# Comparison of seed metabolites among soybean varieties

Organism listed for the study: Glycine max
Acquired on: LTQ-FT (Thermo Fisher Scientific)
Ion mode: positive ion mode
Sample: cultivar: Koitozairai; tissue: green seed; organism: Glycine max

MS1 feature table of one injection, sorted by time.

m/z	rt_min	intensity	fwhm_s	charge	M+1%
739.550	37.66	9.2e2	25	-	-
1140.571	37.70	1.3e3	27	-	-
714.438	37.70	1.2e3	87	-	-
1102.604	37.70	1.1e3	19	-	-
739.456	37.70	9.9e2	24	-	-
779.541	37.70	9.9e2	22	-	-
738.483	37.74	1.7e3	19	-	-
379.029	37.74	8.9e2	27	-	-
609.229	37.79	1.3e3	190	-	-
376.054	37.79	1.1e3	22	-	-
1119.556	37.79	9.7e2	37	-	-
716.511	37.79	9.2e2	15	-	-
716.546	37.79	8.9e2	10	-	-
1123.554	37.79	8.7e2	22	-	-
376.019	37.83	2.3e3	65	-	-
541.282	37.83	2.0e3	34	-	-
540.619	37.83	1.8e3	15	-	-
1123.736	37.83	1.1e3	24	1	76
378.016	37.87	2.5e3	27	-	-
1147.763	37.87	1.3e3	22	-	-
1139.703	37.91	1.9e3	52	-	-
703.510	37.91	1.7e3	10	-	-
1139.742	37.91	1.4e3	47	-	-
380.024	37.91	1.3e3	69	-	-
1118.597	37.91	1.1e3	114	-	-
715.592	37.91	1.1e3	12	-	-
1010.504	38.04	2.1e3	18	-	-
712.500	38.04	1.5e3	133	-	-
1124.510	38.04	1.2e3	35	-	-
811.445	38.04	1.1e3	81	-	-
559.353	38.04	1.1e3	44	-	-
1101.832	38.04	9.0e2	40	-	-
518.306	38.08	4.3e3	18	-	-
757.558	38.08	4.2e3	389	-	-
519.334	38.08	4.2e3	13	-	-
518.287	38.08	1.9e3	13	-	-
518.354	38.08	1.8e3	18	-	-
259.158	38.08	1.7e3	9	-	-
1132.709	38.08	1.6e3	20	1	99
1118.775	38.11	3.0e3	16	1	76
515.350	38.11	2.6e3	15	-	-
1494.753	38.11	2.1e3	33	-	-
259.160	38.11	1.9e3	9	-	-
515.284	38.11	1.7e3	11	-	-
382.030	38.11	1.5e3	14	-	-
1118.868	38.11	1.4e3	35	-	-
353.259	38.11	1.4e3	9	-	-
1123.760	38.11	1.3e3	80	-	-
1119.602	38.11	9.7e2	129	-	-
1118.690	38.15	6.0e3	457	1	62
248.651	38.15	5.5e3	13	-	-
248.656	38.15	4.8e3	13	-	-
248.654	38.15	4.6e3	13	-	-
574.359	38.15	3.5e3	13	-	-
257.659	38.15	2.9e3	11	-	-
498.298	38.15	2.8e3	15	-	-
553.277	38.15	2.5e3	8	-	-
266.170	38.15	2.5e3	11	-	-
378.015	38.15	2.4e3	15	-	-
1067.573	38.15	2.0e3	13	-	-
257.657	38.15	2.0e3	13	-	-
1228.868	38.15	1.9e3	15	-	-
756.514	38.15	1.6e3	43	-	-
1101.642	38.15	1.6e3	16	-	-
626.280	38.15	1.6e3	52	-	-
1119.553	38.15	1.5e3	38	-	-
266.172	38.15	1.4e3	11	-	-
497.301	38.18	6.2e3	18	1	25
1252.824	38.18	5.4e3	15	1	72
1123.594	38.18	4.3e3	13	1	41
532.361	38.18	3.8e3	15	-	-
533.364	38.18	2.4e3	20	-	-
516.289	38.18	1.6e3	13	-	-
497.271	38.18	1.6e3	13	-	-
534.295	38.18	1.5e3	13	-	-
1029.603	38.18	1.4e3	8	-	-
756.594	38.18	1.4e3	192	-	-
257.663	38.18	1.2e3	18	-	-
625.249	38.18	1.1e3	35	-	-
610.234	38.18	8.6e2	89	-	-
1228.820	38.21	2.1e3	18	-	-
1101.786	38.21	2.1e3	89	-	-
249.206	38.21	1.9e3	179	-	-
1104.704	38.21	1.8e3	32	-	-
380.049	38.21	7.6e2	11	-	-
1101.577	38.25	1.7e3	92	-	-
1102.616	38.25	1.3e3	131	-	-
1147.761	38.29	1.4e3	22	-	-
810.893	38.29	1.3e3	92	-	-
369.245	38.29	1.1e3	85	-	-
1133.793	38.29	1.0e3	27	-	-
599.410	38.33	4.7e3	23	-	-
382.029	38.33	1.3e3	38	-	-
714.456	38.33	1.2e3	91	-	-
810.851	38.33	1.1e3	20	-	-
757.582	38.33	9.9e2	20	-	-
478.277	38.37	3.4e3	15	-	-
609.266	38.37	1.9e3	324	-	-
810.440	38.37	1.8e3	179	-	-
1132.835	38.37	1.2e3	57	-	-
